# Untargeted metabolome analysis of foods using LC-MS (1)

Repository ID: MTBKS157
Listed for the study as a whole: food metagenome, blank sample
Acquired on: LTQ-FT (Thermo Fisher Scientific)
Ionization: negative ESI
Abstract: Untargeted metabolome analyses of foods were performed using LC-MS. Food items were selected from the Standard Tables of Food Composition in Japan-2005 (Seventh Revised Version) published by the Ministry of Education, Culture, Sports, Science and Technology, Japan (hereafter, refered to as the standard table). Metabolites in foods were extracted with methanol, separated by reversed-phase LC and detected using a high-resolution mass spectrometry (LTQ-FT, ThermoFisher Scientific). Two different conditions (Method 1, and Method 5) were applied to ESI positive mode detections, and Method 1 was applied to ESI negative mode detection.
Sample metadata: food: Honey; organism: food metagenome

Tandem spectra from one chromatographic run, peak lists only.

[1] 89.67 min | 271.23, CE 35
m/z (Th): 92.96; 169.15; 197.24; 199.24; 209.16; 225.22; 227.01; 227.89; 235.19; 243.17; 251.21; 253.27; 255.27
rel. int.: 46; 45; 96; 56; 50; 418; 579; 56; 134; 59; 73; 999; 59

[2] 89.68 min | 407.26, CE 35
m/z (Th): 389.32
rel. int.: 999

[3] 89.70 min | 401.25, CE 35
m/z (Th): 144.97; 295.39; 321.38; 339.30; 355.33; 383.27
rel. int.: 44; 65; 398; 164; 46; 999

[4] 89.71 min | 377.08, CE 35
m/z (Th): 161.06; 177.13; 179.00; 213.33; 215.02; 221.07; 225.44; 229.22; 251.04; 263.01; 281.09; 287.51; 293.16; 297.45; 323.06; 331.27; 333.24; 341.03; 344.52; 345.61; 352.99; 358.31; 359.16; 376.92
rel. int.: 624; 78; 999; 40; 43; 122; 63; 43; 57; 142; 241; 67; 96; 172; 55; 79; 171; 733; 148; 51; 54; 64; 415; 51

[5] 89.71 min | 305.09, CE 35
m/z (Th): 96.98; 100.83; 112.93; 124.93; 126.96; 138.86; 141.01; 143.06; 159.23; 161.04; 167.07; 179.23; 185.01; 197.12; 199.06; 213.03; 214.97; 230.98; 233.12; 243.04; 245.16; 249.33; 259.08; 261.25; 275.03; 277.17; 286.47; 287.34
rel. int.: 115; 97; 134; 309; 167; 84; 141; 999; 75; 485; 115; 132; 131; 207; 104; 115; 455; 154; 95; 205; 267; 82; 103; 403; 325; 109; 645; 820

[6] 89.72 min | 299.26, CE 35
m/z (Th): 225.15; 235.47; 237.18; 253.32; 255.21; 255.98; 263.24; 267.34; 271.17; 280.25; 281.24; 283.16; 284.13
rel. int.: 89; 65; 609; 538; 380; 45; 89; 65; 97; 70; 999; 280; 42

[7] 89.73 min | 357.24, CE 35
m/z (Th): 341.27; 343.30
rel. int.: 999; 61

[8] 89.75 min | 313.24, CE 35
m/z (Th): 115.03; 184.98; 197.23; 198.46; 213.26; 249.24; 251.33; 253.29; 267.13; 269.27; 285.62; 293.11; 295.20; 297.20; 313.22
rel. int.: 43; 143; 130; 51; 80; 51; 864; 636; 170; 370; 50; 40; 999; 69; 46

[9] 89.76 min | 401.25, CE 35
m/z (Th): 144.96; 295.25; 311.46; 321.27; 339.39; 383.32
rel. int.: 79; 52; 59; 379; 174; 999

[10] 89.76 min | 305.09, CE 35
m/z (Th): 97.03; 110.99; 112.97; 114.88; 125.06; 127.00; 142.88; 145.11; 157.17; 160.99; 167.14; 185.24; 197.13; 215.11; 221.27; 233.02; 237.13; 244.07; 245.27; 259.03; 260.51; 261.24; 268.94; 276.14; 277.22; 285.14; 286.49; 287.16
rel. int.: 122; 58; 209; 88; 311; 148; 713; 83; 67; 56; 149; 59; 64; 235; 95; 69; 59; 56; 82; 68; 85; 195; 52; 54; 141; 52; 156; 999

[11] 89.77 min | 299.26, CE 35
m/z (Th): 143.07; 166.69; 171.17; 184.87; 186.06; 195.17; 197.10; 225.13; 228.62; 237.39; 239.92; 253.26; 255.21; 263.12; 263.93; 271.01; 279.20; 281.26; 283.16; 283.89
rel. int.: 104; 42; 58; 92; 52; 60; 56; 110; 53; 378; 46; 482; 675; 44; 75; 51; 49; 999; 245; 192

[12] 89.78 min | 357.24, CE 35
m/z (Th): 341.31
rel. int.: 999

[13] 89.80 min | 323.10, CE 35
m/z (Th): 100.91; 111.10; 112.88; 119.02; 124.98; 142.95; 161.02; 167.03; 178.88; 197.13; 202.92; 221.09; 233.05; 235.08; 251.07; 275.10; 278.64; 279.29; 293.10; 305.13
rel. int.: 192; 44; 261; 53; 76; 189; 999; 64; 136; 57; 175; 278; 956; 97; 44; 65; 81; 112; 50; 359

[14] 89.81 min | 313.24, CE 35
m/z (Th): 185.07; 195.18; 197.41; 199.05; 213.18; 235.09; 249.34; 251.25; 253.26; 265.09; 267.26; 269.28; 294.49; 295.26; 297.26
rel. int.: 123; 44; 72; 121; 66; 44; 67; 782; 525; 55; 105; 266; 56; 999; 96

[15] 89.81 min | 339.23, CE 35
m/z (Th): 170.01; 182.98; 183.96; 197.12; 225.03; 267.14; 271.31; 275.29; 295.33; 311.27; 321.27; 323.37; 339.18
rel. int.: 85; 536; 87; 95; 46; 45; 57; 80; 395; 41; 999; 403; 79

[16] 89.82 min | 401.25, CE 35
m/z (Th): 144.91; 295.31; 311.37; 321.32; 339.43; 383.26
rel. int.: 59; 41; 84; 442; 139; 999

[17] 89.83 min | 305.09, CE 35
m/z (Th): 101.04; 113.01; 118.84; 124.88; 142.02; 142.87; 160.99; 191.10; 196.82; 203.00; 213.03; 215.13; 217.18; 221.07; 227.07; 231.09; 233.10; 237.11; 243.13; 245.35; 261.30; 269.17; 275.24; 286.18; 287.25
rel. int.: 107; 103; 71; 105; 55; 507; 114; 49; 46; 40; 58; 255; 58; 54; 115; 78; 152; 69; 182; 140; 478; 50; 140; 213; 999

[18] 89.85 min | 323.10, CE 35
m/z (Th): 100.96; 112.95; 124.96; 130.84; 142.96; 148.95; 161.00; 167.12; 179.02; 202.98; 221.00; 233.10; 235.11; 255.35; 275.09; 279.10; 305.11
rel. int.: 262; 244; 98; 69; 243; 44; 999; 57; 158; 229; 317; 878; 110; 82; 87; 217; 785

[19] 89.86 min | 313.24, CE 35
m/z (Th): 184.92; 197.31; 213.30; 235.43; 241.17; 251.29; 253.28; 255.26; 267.27; 269.12; 277.30; 295.26; 297.20
rel. int.: 116; 61; 130; 41; 43; 424; 520; 44; 91; 246; 46; 999; 66

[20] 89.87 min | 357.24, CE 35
m/z (Th): 297.42; 312.87; 315.24; 321.14; 323.16; 339.23; 341.36
rel. int.: 42; 65; 51; 82; 41; 999; 200

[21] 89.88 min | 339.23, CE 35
m/z (Th): 170.05; 183.05; 184.03; 196.95; 271.32; 295.27; 321.23; 323.29; 339.43
rel. int.: 66; 738; 94; 84; 67; 136; 999; 371; 52

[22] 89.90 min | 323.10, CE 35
m/z (Th): 100.98; 112.94; 118.92; 130.91; 142.97; 160.94; 167.03; 179.07; 202.94; 220.99; 233.06; 235.04; 274.98; 279.13; 293.17; 305.18
rel. int.: 206; 329; 46; 74; 235; 999; 91; 168; 100; 152; 670; 56; 84; 106; 86; 370

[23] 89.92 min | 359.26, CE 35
m/z (Th): 341.35; 343.31
rel. int.: 999; 54

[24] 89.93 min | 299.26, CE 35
m/z (Th): 171.22; 185.06; 199.05; 205.35; 227.23; 237.25; 253.31; 255.31; 256.45; 262.94; 268.36; 271.07; 272.22; 280.46; 281.21; 283.19; 284.17
rel. int.: 40; 104; 77; 53; 56; 402; 550; 582; 41; 135; 47; 126; 62; 118; 999; 142; 72

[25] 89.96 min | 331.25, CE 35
m/z (Th): 251.33; 253.29; 269.21; 284.74; 287.23; 295.28; 313.34
rel. int.: 135; 70; 46; 41; 83; 67; 999

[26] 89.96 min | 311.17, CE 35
m/z (Th): 169.92; 183.05; 184.00; 197.11; 198.16; 239.23; 247.23; 249.28; 267.21; 269.32; 293.20; 311.28
rel. int.: 71; 999; 138; 88; 60; 71; 64; 243; 196; 45; 456; 162

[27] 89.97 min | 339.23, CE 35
m/z (Th): 170.02; 183.07; 184.09; 197.03; 271.30; 275.37; 284.84; 293.18; 294.77; 295.39; 321.24; 323.35; 339.35
rel. int.: 47; 999; 122; 41; 72; 75; 48; 111; 64; 267; 923; 608; 114

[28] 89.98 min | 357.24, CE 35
m/z (Th): 257.27; 285.29; 297.39; 311.22; 321.26; 339.33; 341.37
rel. int.: 41; 72; 56; 54; 64; 999; 194

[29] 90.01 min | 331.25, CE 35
m/z (Th): 251.38; 253.41; 269.33; 287.20; 295.45; 303.15; 313.32
rel. int.: 170; 159; 45; 68; 41; 41; 999

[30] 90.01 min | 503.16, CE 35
m/z (Th): 160.97; 173.03; 178.90; 192.43; 220.86; 233.25; 251.18; 263.01; 280.78; 323.18; 325.42; 326.26; 336.92; 341.03; 383.19; 394.81; 396.26; 398.49; 415.16; 429.84; 443.38; 444.19; 447.59; 459.19; 467.32; 471.61; 485.30; 486.12
rel. int.: 469; 56; 323; 64; 131; 59; 120; 205; 118; 999; 66; 52; 126; 374; 186; 61; 73; 60; 118; 80; 58; 56; 70; 351; 77; 120; 314; 86

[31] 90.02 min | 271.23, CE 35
m/z (Th): 197.16; 209.37; 211.43; 225.34; 227.12; 235.41; 253.16; 255.09
rel. int.: 56; 41; 52; 321; 234; 59; 999; 106

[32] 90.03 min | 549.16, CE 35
m/z (Th): 247.18; 325.49; 364.38; 455.39; 459.10; 481.24; 491.54; 503.29; 505.18; 507.74; 513.23; 519.68; 530.56; 531.25
rel. int.: 69; 81; 67; 44; 49; 48; 75; 999; 121; 60; 76; 67; 74; 232

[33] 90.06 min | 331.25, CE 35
m/z (Th): 251.28; 253.27; 285.27; 313.20
rel. int.: 78; 85; 47; 999

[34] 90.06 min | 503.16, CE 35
m/z (Th): 161.10; 178.94; 221.17; 257.11; 263.00; 271.39; 280.45; 305.30; 323.17; 341.12; 345.15; 357.27; 374.05; 389.27; 407.42; 413.24; 415.57; 424.82; 435.02; 456.72; 458.17; 459.74; 460.78; 466.98; 468.13; 484.91; 485.62; 486.32
rel. int.: 368; 172; 474; 78; 270; 70; 86; 64; 999; 396; 56; 58; 64; 246; 67; 93; 54; 55; 142; 130; 231; 94; 105; 152; 108; 142; 105; 239

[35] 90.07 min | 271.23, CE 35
m/z (Th): 197.19; 199.09; 209.22; 211.34; 225.23; 227.20; 235.17; 251.38; 253.15
rel. int.: 40; 53; 44; 153; 440; 217; 84; 41; 999

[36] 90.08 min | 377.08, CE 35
m/z (Th): 119.01; 143.03; 161.05; 178.97; 195.22; 214.90; 221.12; 226.94; 262.85; 280.79; 297.19; 301.05; 303.02; 305.31; 315.13; 322.06; 332.53; 333.24; 340.63; 341.23; 358.16; 359.15
rel. int.: 49; 54; 386; 999; 55; 42; 174; 57; 279; 88; 67; 54; 52; 62; 46; 46; 106; 116; 107; 333; 101; 360

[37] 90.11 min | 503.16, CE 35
m/z (Th): 149.21; 159.04; 160.94; 178.96; 180.18; 197.24; 253.03; 262.80; 323.21; 341.22; 357.28; 382.90; 387.39; 389.30; 400.39; 413.52; 419.39; 423.63; 426.08; 429.78; 443.23; 447.45; 457.17; 459.30; 461.64; 467.52; 483.47; 485.02
rel. int.: 87; 117; 486; 339; 150; 159; 92; 132; 999; 547; 144; 127; 199; 144; 83; 234; 93; 261; 326; 119; 211; 85; 154; 107; 133; 127; 111; 436

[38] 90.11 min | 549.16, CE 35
m/z (Th): 233.28; 435.22; 447.56; 474.13; 481.44; 487.43; 488.72; 503.33; 505.36; 507.15; 529.19; 531.03; 531.96; 533.10; 535.28
rel. int.: 52; 44; 74; 57; 157; 121; 52; 999; 142; 96; 77; 288; 46; 68; 76

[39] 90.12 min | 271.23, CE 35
m/z (Th): 197.20; 209.23; 210.97; 225.31; 227.31; 235.13; 253.24
rel. int.: 51; 77; 58; 352; 230; 90; 999

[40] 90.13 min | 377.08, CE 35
m/z (Th): 113.00; 118.64; 130.98; 142.91; 160.94; 177.98; 178.96; 188.07; 220.95; 251.27; 254.24; 261.07; 263.00; 280.80; 297.17; 305.16; 316.58; 331.24; 332.63; 333.42; 341.13; 344.28; 345.11; 354.99; 358.23; 359.23; 360.10
rel. int.: 56; 55; 45; 166; 471; 45; 999; 73; 156; 45; 50; 42; 190; 72; 78; 100; 47; 46; 71; 110; 913; 57; 48; 112; 80; 300; 40

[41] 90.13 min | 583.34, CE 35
m/z (Th): 495.51; 511.48; 521.48; 539.42; 565.21
rel. int.: 53; 66; 999; 439; 54

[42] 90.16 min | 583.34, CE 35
m/z (Th): 511.53; 521.37; 539.39
rel. int.: 54; 999; 288

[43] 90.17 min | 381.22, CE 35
m/z (Th): 293.31; 309.29; 319.27; 337.23; 363.36
rel. int.: 155; 80; 999; 530; 76

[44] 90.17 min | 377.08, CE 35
m/z (Th): 113.07; 119.03; 142.98; 161.01; 178.94; 215.35; 221.07; 225.96; 233.05; 262.84; 281.16; 297.27; 323.04; 328.21; 333.57; 341.04; 344.40; 345.35; 358.67; 359.43; 360.06
rel. int.: 61; 48; 48; 748; 999; 46; 228; 66; 69; 311; 215; 114; 67; 48; 59; 729; 57; 68; 293; 134; 49

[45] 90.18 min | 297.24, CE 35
m/z (Th): 169.06; 183.04; 183.92; 197.09; 198.02; 198.99; 225.32; 233.42; 234.11; 237.17; 251.30; 253.36; 254.23; 277.08; 279.26; 297.30
rel. int.: 51; 775; 69; 97; 43; 48; 74; 42; 47; 92; 153; 999; 41; 46; 864; 95

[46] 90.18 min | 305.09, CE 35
m/z (Th): 96.93; 100.88; 112.87; 124.98; 140.99; 143.07; 155.08; 159.22; 161.01; 167.01; 169.12; 176.95; 197.20; 215.13; 220.95; 230.94; 233.23; 245.14; 249.08; 257.24; 259.14; 261.31; 263.33; 273.31; 286.54; 287.22
rel. int.: 53; 115; 132; 53; 48; 300; 41; 42; 163; 42; 57; 88; 41; 159; 55; 40; 48; 169; 40; 57; 87; 999; 54; 49; 243; 329

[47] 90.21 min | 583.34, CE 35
m/z (Th): 495.31; 511.38; 521.45; 539.46; 565.41
rel. int.: 69; 58; 999; 330; 45

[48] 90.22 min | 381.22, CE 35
m/z (Th): 293.26; 309.36; 319.32; 337.23; 363.24
rel. int.: 76; 77; 999; 454; 62

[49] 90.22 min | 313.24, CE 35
m/z (Th): 183.14; 183.99; 185.07; 199.09; 213.21; 251.33; 253.22; 267.33; 269.28; 277.30; 285.14; 294.73; 295.34; 296.87
rel. int.: 44; 61; 171; 64; 134; 979; 999; 161; 317; 97; 68; 102; 952; 58

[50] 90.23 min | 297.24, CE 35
m/z (Th): 179.10; 182.97; 183.99; 197.29; 223.25; 225.05; 226.07; 233.27; 237.34; 251.29; 253.25; 253.97; 279.18; 280.19; 297.18
rel. int.: 53; 788; 104; 80; 51; 74; 68; 66; 78; 204; 999; 46; 662; 56; 80

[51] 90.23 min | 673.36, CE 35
m/z (Th): 249.19; 251.55; 295.31; 313.31; 325.32; 330.93; 340.96; 367.21; 373.58; 400.04; 401.53; 420.32; 553.39; 579.30; 585.35; 593.55; 599.45; 601.37; 611.46; 626.80; 627.91; 629.16; 631.06; 635.52; 645.92; 655.23; 655.94; 671.38
rel. int.: 514; 245; 700; 880; 268; 328; 766; 573; 349; 549; 159; 243; 219; 206; 315; 167; 625; 159; 999; 235; 189; 288; 573; 366; 687; 323; 564; 625
